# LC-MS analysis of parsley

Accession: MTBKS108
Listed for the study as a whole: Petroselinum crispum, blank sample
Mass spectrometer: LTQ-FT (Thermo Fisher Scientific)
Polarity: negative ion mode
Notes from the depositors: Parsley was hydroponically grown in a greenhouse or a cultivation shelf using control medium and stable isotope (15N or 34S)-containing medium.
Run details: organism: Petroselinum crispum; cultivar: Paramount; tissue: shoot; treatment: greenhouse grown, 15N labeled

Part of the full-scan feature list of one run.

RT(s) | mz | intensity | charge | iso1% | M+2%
580 | 518.895 | 1.3e5 | 1 | 21 | -
582 | 500.920 | 2.0e5 | 1 | 43 | 44
582 | 386.940 | 1.8e5 | 1 | 31 | 37
589 | 272.959 | 4.5e5 | 1 | 3 | 3
589 | 516.897 | 3.6e5 | - | - | -
593 | 402.917 | 3.4e5 | 1 | 18 | 22
595 | 517.898 | 1.1e5 | - | - | -
597 | 532.875 | 3.1e5 | 1 | 22 | 25
599 | 418.895 | 2.0e5 | 1 | 8 | 11
599 | 548.853 | 1.5e5 | 1 | 12 | 12
601 | 288.937 | 2.4e5 | - | - | -
648 | 632.727 | 4.0e5 | 1 | 6 | 45
648 | 716.688 | 3.9e5 | 1 | 15 | 53
648 | 548.766 | 3.4e5 | 1 | 7 | 37
648 | 800.650 | 3.1e5 | 1 | 23 | 65
648 | 464.805 | 2.9e5 | 1 | 5 | 31
648 | 380.844 | 2.4e5 | 1 | 4 | 25
648 | 884.611 | 2.2e5 | 1 | 28 | 73
648 | 968.573 | 1.8e5 | 1 | 31 | 89
648 | 296.883 | 1.6e5 | 1 | 4 | 20
648 | 1052.535 | 1.2e5 | 1 | 30 | 99
653 | 722.645 | 1.4e5 | - | - | -
653 | 806.606 | 1.2e5 | - | - | -
663 | 644.641 | 1.1e5 | 1 | 13 | 49
667 | 638.684 | 1.4e5 | 1 | 10 | 49
667 | 722.645 | 1.4e5 | 1 | 16 | 60
667 | 554.723 | 1.3e5 | - | - | -
667 | 806.607 | 1.2e5 | - | - | -
671 | 567.042 | 1.5e5 | - | - | -
676 | 716.688 | 3.9e5 | 1 | 15 | 53
676 | 800.650 | 2.9e5 | 1 | 19 | 61
676 | 884.610 | 2.3e5 | 1 | 22 | 71
676 | 968.572 | 1.5e5 | 1 | 32 | 96
683 | 722.654 | 1.3e5 | - | - | -
683 | 806.616 | 1.3e5 | 1 | 21 | 63
683 | 684.698 | 1.3e5 | 1 | 5 | 49
683 | 600.738 | 1.2e5 | - | - | -
683 | 516.776 | 1.1e5 | - | - | -
687 | 548.766 | 4.4e5 | 1 | 7 | 37
687 | 632.727 | 3.9e5 | 1 | 7 | 45
687 | 464.805 | 3.1e5 | - | - | -
687 | 380.844 | 3.0e5 | 1 | 6 | 25
687 | 466.803 | 1.1e5 | - | - | -
690 | 296.882 | 2.1e5 | - | - | -
692 | 622.699 | 1.3e5 | - | - | -
692 | 790.621 | 1.2e5 | 1 | 14 | 80
692 | 538.738 | 1.1e5 | - | - | -
692 | 708.657 | 1.1e5 | - | - | -
692 | 706.659 | 1.1e5 | - | - | -
711 | 295.119 | 1.5e5 | 1 | 11 | -
713 | 489.172 | 3.4e5 | 1 | 17 | -
715 | 399.216 | 1.7e5 | 1 | 17 | -
726 | 327.106 | 1.7e5 | 1 | 11 | -
741 | 181.071 | 1.1e5 | 1 | 6 | -
743 | 181.072 | 1.2e5 | 1 | 5 | -
745 | 343.125 | 2.4e5 | 1 | 11 | -
745 | 491.175 | 1.4e5 | 1 | 20 | -
745 | 227.077 | 1.0e5 | 1 | 7 | -
747 | 549.167 | 3.1e5 | 1 | 19 | -
747 | 503.162 | 1.6e5 | 1 | 20 | -
747 | 389.130 | 1.4e5 | 1 | 14 | -
749 | 651.212 | 2.8e5 | 1 | 22 | 5
749 | 581.194 | 1.3e5 | 1 | 25 | -
752 | 407.117 | 6.8e5 | 1 | 9 | -
752 | 911.286 | 4.4e5 | 1 | 28 | 9
754 | 567.154 | 5.2e6 | 1 | 18 | 3
754 | 1071.323 | 7.4e5 | 1 | 37 | 11
754 | 669.103 | 3.0e5 | 1 | 16 | 4
754 | 741.230 | 2.5e5 | 1 | 22 | 6
754 | 189.054 | 2.0e5 | - | - | -
754 | 283.580 | 1.1e5 | - | - | -
757 | 669.209 | 6.9e5 | 1 | 19 | 4
757 | 909.271 | 2.7e5 | 1 | 30 | -
757 | 711.220 | 1.2e5 | 1 | 24 | -
759 | 509.173 | 1.4e5 | 1 | 17 | -
763 | 377.107 | 1.6e5 | 1 | 10 | 3
773 | 375.091 | 1.9e5 | 1 | 9 | 2
775 | 717.207 | 1.3e5 | 1 | 25 | -
777 | 909.271 | 2.2e5 | 1 | 29 | -
777 | 849.167 | 1.3e5 | - | - | -
777 | 691.184 | 1.1e5 | 1 | 24 | -
777 | 619.212 | 1.0e5 | 1 | 25 | -
779 | 747.216 | 5.6e6 | 1 | 24 | 5
779 | 1089.334 | 6.8e5 | 1 | 36 | 12
779 | 477.147 | 2.3e5 | 1 | 17 | 3
779 | 249.078 | 2.1e5 | - | - | -
779 | 373.614 | 1.2e5 | - | - | -
781 | 1431.453 | 2.4e5 | 1 | 53 | 22
781 | 373.609 | 1.0e5 | - | - | -
785 | 202.552 | 1.2e5 | - | - | -
787 | 405.101 | 5.7e6 | 1 | 9 | 1
787 | 135.035 | 2.1e5 | - | - | -
791 | 729.229 | 6.4e6 | 1 | 25 | 6
791 | 387.114 | 2.4e6 | 1 | 9 | 1
791 | 341.109 | 1.5e6 | 1 | 9 | 1
791 | 1071.347 | 5.2e5 | 1 | 39 | 13
791 | 1025.341 | 4.9e5 | 1 | 35 | 11
791 | 243.082 | 2.5e5 | - | - | -
791 | 1367.461 | 1.9e5 | 1 | 53 | 21
791 | 364.621 | 1.4e5 | - | - | -
791 | 364.616 | 1.2e5 | 2 | 35 | -
794 | 683.225 | 1.6e6 | 1 | 23 | 5
798 | 719.203 | 1.1e5 | 1 | 23 | 27
800 | 549.167 | 6.9e5 | 1 | 18 | 3
800 | 891.283 | 4.2e5 | 1 | 32 | 9
804 | 567.155 | 1.5e5 | 1 | 18 | -
806 | 875.286 | 1.2e6 | 1 | 30 | 9
806 | 1217.404 | 1.6e5 | 1 | 50 | 21
808 | 533.172 | 6.8e6 | 1 | 18 | 2
808 | 695.224 | 1.6e6 | 1 | 23 | 5
808 | 191.056 | 9.1e5 | - | - | -
808 | 1037.339 | 5.5e5 | 1 | 37 | 12
808 | 177.727 | 2.4e5 | - | - | -
808 | 266.589 | 1.4e5 | - | - | -
808 | 191.055 | 1.2e5 | 2 | 14 | -
810 | 1199.392 | 1.4e5 | 1 | 56 | 21
812 | 191.056 | 1.2e6 | 1 | 10 | 2
814 | 383.119 | 3.3e6 | 1 | 10 | 1
816 | 191.056 | 1.3e6 | 1 | 8 | 1
816 | 191.056 | 1.3e6 | 1 | 8 | 1
818 | 763.190 | 1.7e5 | 1 | 27 | 9
820 | 421.075 | 1.1e5 | 1 | 13 | 12
822 | 191.056 | 1.4e6 | 1 | 8 | -
826 | 521.172 | 2.8e5 | 1 | 17 | -
830 | 209.066 | 1.9e5 | - | - | -
832 | 401.130 | 1.5e5 | 1 | 13 | -
834 | 551.182 | 1.2e6 | 1 | 17 | 3
836 | 713.233 | 2.3e6 | 1 | 20 | 4
836 | 209.067 | 1.2e6 | 1 | 6 | -
836 | 419.141 | 4.1e5 | - | - | -
836 | 507.193 | 3.1e5 | 1 | 15 | -
836 | 1217.403 | 2.0e5 | 1 | 46 | 20
836 | 1055.350 | 1.5e5 | 1 | 39 | 14
836 | 683.225 | 1.3e5 | 1 | 21 | 6
838 | 401.094 | 2.1e5 | - | - | -
838 | 603.177 | 1.7e5 | 1 | 21 | -
840 | 605.193 | 4.9e5 | 1 | 24 | 3
840 | 679.193 | 2.3e5 | - | - | -
841 | 337.078 | 5.4e5 | 1 | 11 | -
841 | 619.172 | 4.6e5 | 1 | 20 | 4
841 | 781.223 | 2.9e5 | 1 | 29 | -
841 | 441.088 | 1.9e5 | 1 | 19 | 3
841 | 795.203 | 1.8e5 | 1 | 23 | 7
841 | 175.025 | 1.6e5 | 1 | 6 | -
841 | 819.203 | 1.5e5 | - | - | -
841 | 643.172 | 1.5e5 | 1 | 25 | -
841 | 351.057 | 1.3e5 | - | - | -
843 | 309.068 | 2.4e5 | 1 | 10 | 4
844 | 619.142 | 1.1e5 | 1 | 20 | -
844 | 485.100 | 1.1e5 | 1 | 17 | -
870 | 203.020 | 1.4e5 | 1 | 8 | 2
872 | 545.135 | 4.4e5 | 1 | 18 | 3
901 | 475.130 | 1.2e5 | - | - | -
936 | 533.136 | 1.5e5 | 1 | 17 | -
1240 | 309.068 | 3.4e5 | 1 | 7 | 3
1240 | 605.193 | 2.7e5 | 1 | 22 | 10
1240 | 619.172 | 2.5e5 | 1 | 19 | 4
1240 | 337.078 | 2.4e5 | 1 | 9 | -
1240 | 619.142 | 1.9e5 | 1 | 15 | 7
1546 | 541.097 | 1.6e5 | 1 | 14 | 8
1548 | 647.203 | 1.6e5 | 1 | 22 | 4
1565 | 661.182 | 2.3e5 | 1 | 23 | 5
1627 | 541.097 | 3.8e5 | 1 | 15 | 6
1645 | 295.104 | 1.3e5 | 1 | 9 | 1
1676 | 409.171 | 2.8e5 | 1 | 14 | 1
1693 | 443.122 | 9.0e5 | 1 | 12 | 2
1721 | 409.171 | 3.2e5 | 1 | 13 | 1
1726 | 447.150 | 3.1e5 | 1 | 17 | 1
1736 | 539.198 | 1.4e5 | 1 | 18 | 3
1795 | 299.077 | 1.1e5 | 1 | 12 | 2
1830 | 513.183 | 1.9e5 | 1 | 18 | 2
1835 | 409.171 | 1.2e6 | 1 | 15 | 1
1835 | 773.343 | 4.1e5 | 1 | 30 | 6
1835 | 363.166 | 2.2e5 | 1 | 13 | -
1837 | 795.292 | 3.0e5 | 1 | 29 | 6
1849 | 541.214 | 1.7e5 | 1 | 18 | 2
1849 | 509.188 | 1.2e5 | 1 | 18 | 3
1856 | 431.119 | 1.1e6 | 1 | 15 | 1
1856 | 651.227 | 2.7e5 | 1 | 23 | 4
1856 | 863.245 | 2.6e5 | 1 | 34 | 8
1856 | 477.125 | 2.5e5 | 1 | 16 | 2
1865 | 727.193 | 2.2e5 | 1 | 26 | 6
1868 | 375.166 | 2.4e5 | 1 | 13 | 1
1879 | 395.192 | 1.1e5 | 1 | 15 | -
1881 | 475.145 | 6.7e5 | 1 | 19 | 2
1881 | 409.172 | 2.4e5 | - | - | -
1881 | 839.318 | 1.1e5 | 1 | 38 | 9
1884 | 433.099 | 2.4e5 | 1 | 15 | 2
1912 | 411.151 | 5.5e5 | 1 | 13 | 1
1931 | 461.130 | 1.3e5 | 1 | 16 | -
1931 | 301.057 | 1.3e5 | 1 | 9 | -
1933 | 447.114 | 7.4e5 | 1 | 15 | 1
1948 | 489.219 | 1.5e5 | 1 | 18 | 2
1953 | 393.177 | 1.4e5 | - | - | -
1955 | 523.203 | 1.1e5 | 1 | 21 | 3
1965 | 365.145 | 2.2e5 | 1 | 12 | 1
1965 | 411.151 | 1.4e5 | 1 | 15 | 2
1980 | 391.161 | 7.5e5 | 1 | 14 | 1
1982 | 705.260 | 5.4e5 | 1 | 29 | -
1990 | 359.098 | 4.4e5 | 1 | 11 | 1
